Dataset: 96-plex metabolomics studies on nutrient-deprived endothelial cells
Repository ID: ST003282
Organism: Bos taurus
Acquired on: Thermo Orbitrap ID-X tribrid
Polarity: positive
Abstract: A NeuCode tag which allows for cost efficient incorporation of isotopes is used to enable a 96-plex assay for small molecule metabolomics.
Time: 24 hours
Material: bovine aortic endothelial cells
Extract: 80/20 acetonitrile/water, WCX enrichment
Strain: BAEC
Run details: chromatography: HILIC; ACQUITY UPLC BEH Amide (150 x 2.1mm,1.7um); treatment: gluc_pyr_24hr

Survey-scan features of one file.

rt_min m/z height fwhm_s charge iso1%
7.31 244.237 4.6e6 8 - -
7.31 247.241 4.5e6 8 - -
7.31 246.223 4.4e6 8 - -
7.31 244.216 4.1e6 6 - -
7.31 243.225 3.9e6 6 - -
7.31 245.235 3.8e6 8 - -
7.31 247.247 3.8e6 8 - -
7.31 245.216 3.7e6 6 - -
7.31 249.254 3.6e6 8 - -
7.31 245.222 3.5e6 6 - -
7.31 242.222 3.4e6 6 - -
7.31 243.222 3.4e6 8 - -
7.31 245.232 3.4e6 8 - -
7.31 245.229 3.4e6 6 - -
7.31 244.231 3.3e6 8 - -
7.31 242.225 3.3e6 8 - -
7.31 246.244 3.3e6 8 - -
7.31 248.232 3.3e6 8 - -
7.31 248.250 3.3e6 9 - -
7.31 249.241 3.3e6 8 - -
7.31 244.213 3.2e6 6 - -
7.31 247.229 3.2e6 8 - -
7.31 250.263 3.1e6 9 1 13
7.31 245.219 3.0e6 6 - -
7.31 244.219 2.8e6 8 - -
7.31 247.226 2.8e6 5 - -
7.31 246.238 2.6e6 8 - -
7.31 248.229 2.6e6 6 - -
7.31 246.226 2.5e6 9 - -
7.31 249.236 2.2e6 8 1 7
7.32 217.151 3.3e6 6 - -
7.34 245.240 4.1e6 6 - -
7.34 245.211 4.0e6 6 1 8
7.34 243.228 4.0e6 8 - -
7.34 243.210 3.9e6 6 - -
7.34 244.234 3.9e6 6 - -
7.34 242.216 3.9e6 6 - -
7.34 242.219 3.7e6 8 - -
7.34 242.206 3.7e6 8 - -
7.34 242.203 3.6e6 6 - -
7.34 245.238 3.2e6 6 - -
7.34 243.216 3.2e6 6 - -
7.34 242.213 3.1e6 6 - -
7.34 242.201 3.1e6 6 1 11
7.34 243.219 3.0e6 6 - -
7.34 245.225 2.8e6 6 - -
7.34 243.231 2.6e6 6 - -
7.34 245.243 2.5e6 6 - -
7.34 242.198 2.5e6 6 1 13
7.34 243.204 2.2e6 6 1 14
7.34 248.256 9.7e6 8 - -
7.34 246.241 4.6e6 9 - -
7.34 249.268 4.5e6 9 - -
7.34 250.272 4.3e6 9 1 13
7.34 249.260 4.3e6 9 - -
7.34 246.247 4.2e6 9 - -
7.34 247.250 4.2e6 8 - -
7.34 247.253 3.9e6 9 - -
7.34 246.228 3.7e6 8 - -
7.34 248.259 3.7e6 11 - -
7.34 249.266 3.7e6 9 - -
7.34 248.241 3.6e6 9 - -
7.34 248.248 3.6e6 8 1 11
7.34 248.253 3.6e6 9 - -
7.34 247.232 3.5e6 8 - -
7.34 250.260 3.5e6 9 1 10
7.34 244.223 3.5e6 8 - -
7.34 247.244 3.5e6 9 - -
7.34 247.234 3.4e6 9 - -
7.34 250.275 3.4e6 8 1 17
7.34 248.238 3.4e6 9 1 5
7.34 249.257 3.3e6 8 - -
7.34 248.262 3.3e6 9 - -
7.34 246.250 3.1e6 8 - -
7.34 245.213 3.1e6 6 1 10
7.34 249.247 3.0e6 8 1 14
7.34 250.256 3.0e6 9 - -
7.34 249.263 2.9e6 8 - -
7.34 250.266 2.8e6 8 1 12
7.34 247.256 2.7e6 8 - -
7.34 247.238 2.6e6 9 - -
7.34 249.244 2.6e6 9 1 14
7.34 250.269 2.6e6 9 1 23
7.34 242.210 2.5e6 6 - -
7.34 246.220 2.4e6 9 - -
7.34 250.250 1.6e6 9 1 28
7.34 248.235 1.4e6 9 1 12
7.34 248.244 1.4e6 8 - -
7.34 246.231 1.2e6 9 - -
7.35 211.144 1.3e6 5 - -
7.39 242.256 1.4e6 6 1 11
7.45 211.144 3.9e6 13 - -
7.45 211.250 2.0e6 22 1 19
7.52 238.231 2.1e6 11 1 13
7.52 242.285 6.5e6 17 - -
7.53 213.126 3.0e6 23 - -
7.58 216.141 2.4e6 9 - -
7.58 214.123 1.5e6 23 - -
7.60 238.231 2.0e6 9 - -
7.63 213.263 1.2e6 13 - -
7.68 248.295 1.6e6 5 - -
7.73 243.288 1.3e6 36 - -
7.74 215.144 1.8e6 9 - -
7.74 217.151 1.2e6 5 - -
7.76 242.285 6.8e6 5 - -
7.76 216.141 1.9e6 6 - -
7.78 243.295 1.8e6 5 - -
7.78 245.295 2.4e6 5 - -
7.78 246.302 1.9e6 13 - -
7.81 249.301 1.8e6 14 1 23
7.83 236.245 3.2e6 13 - -
7.83 237.263 1.3e6 8 - -
7.83 242.291 3.8e7 5 - -
7.84 212.116 2.7e6 9 - -
7.86 242.285 7.0e6 5 - -
7.86 237.251 3.7e6 9 - -
7.86 242.300 1.2e6 5 - -
7.89 238.257 1.7e6 11 - -
7.89 245.171 1.7e6 2 - -
7.89 240.270 1.6e6 11 1 8
7.89 243.297 9.2e7 16 1 19
7.89 242.291 4.7e7 12 - -
7.89 244.295 4.1e6 16 1 22
7.89 241.285 3.4e6 15 - -
7.89 248.190 1.6e6 6 - -
7.91 237.264 1.3e6 6 - -
7.91 243.289 1.2e6 6 1 14
7.92 213.126 1.7e6 17 - -
7.92 215.144 1.3e6 9 - -
7.94 244.303 5.9e6 18 - -
7.94 244.298 5.3e6 17 - -
7.94 251.209 1.0e7 8 - -
7.94 251.212 4.7e6 10 - -
7.94 249.199 4.7e6 8 - -
7.94 248.199 4.7e6 8 - -
7.94 250.206 4.5e6 8 - -
7.94 251.194 2.8e6 8 - -
7.94 249.197 2.8e6 9 - -
7.94 251.218 2.0e6 9 - -
7.94 249.202 2.0e6 8 - -
7.94 251.215 1.7e6 10 - -
7.94 242.300 1.5e6 12 1 13
7.96 245.171 1.1e7 5 1 6
7.96 248.191 5.8e6 8 1 6
7.96 248.193 4.6e6 7 1 7
7.96 247.187 2.8e6 9 - -
7.96 250.203 2.5e6 10 - -
7.96 247.190 2.4e6 8 - -
7.96 247.184 1.7e6 8 - -
8.01 250.266 1.2e6 5 - -
8.06 242.285 6.2e6 6 - -
8.09 247.241 2.0e6 8 1 17
8.09 249.260 1.8e6 16 1 16
8.09 212.116 1.8e6 15 - -
8.13 250.267 2.6e6 16 - -
8.13 247.242 2.4e6 5 - -
8.13 248.247 1.5e6 17 1 10
8.15 213.239 1.3e6 11 - -
8.23 246.283 2.2e6 6 - -
8.23 214.245 3.4e6 10 - -
8.26 213.239 1.8e6 5 - -
8.29 246.283 4.3e6 5 - -
8.31 245.268 1.6e6 6 1 14
8.34 248.295 3.7e6 5 - -
8.34 243.268 3.6e6 11 1 16
8.34 243.273 2.9e6 11 - -
8.34 242.249 1.8e6 8 - -
8.36 242.285 7.2e6 9 - -
8.36 243.265 6.2e6 11 - -
8.36 242.259 4.7e6 8 - -
8.36 242.261 4.7e6 11 - -
8.36 244.271 2.7e6 11 1 11
8.36 241.255 1.6e6 13 - -
8.36 213.239 2.2e6 8 - -
8.36 214.260 1.5e6 9 - -
8.39 245.268 2.0e6 5 - -
8.39 215.251 9.0e6 8 - -
8.39 215.249 1.3e6 9 - -
8.44 214.245 1.2e7 22 - -
8.44 213.247 1.0e7 7 1 1
8.44 216.263 4.1e6 5 1 11
8.44 215.284 2.7e6 5 1 5
8.44 213.272 2.6e6 5 1 13
8.44 214.261 1.8e6 19 - -
8.44 216.274 1.2e6 7 - -
8.46 215.252 9.3e6 11 - -
8.46 214.263 1.6e6 16 - -
8.48 216.265 3.8e6 8 1 15
8.49 213.248 8.0e6 5 - -
8.49 215.284 2.8e6 7 1 14
8.49 213.272 2.5e6 6 - -
8.53 215.270 1.2e6 14 - -
8.55 215.268 2.0e6 21 - -
8.65 292.284 2.1e6 9 1 13
8.65 293.290 2.1e6 7 1 21
8.65 302.368 1.5e6 8 - -
8.67 215.252 5.6e6 6 1 2
8.68 214.245 5.5e6 4 - -
8.70 213.247 1.2e6 16 - -
8.72 207.210 1.2e6 13 - -
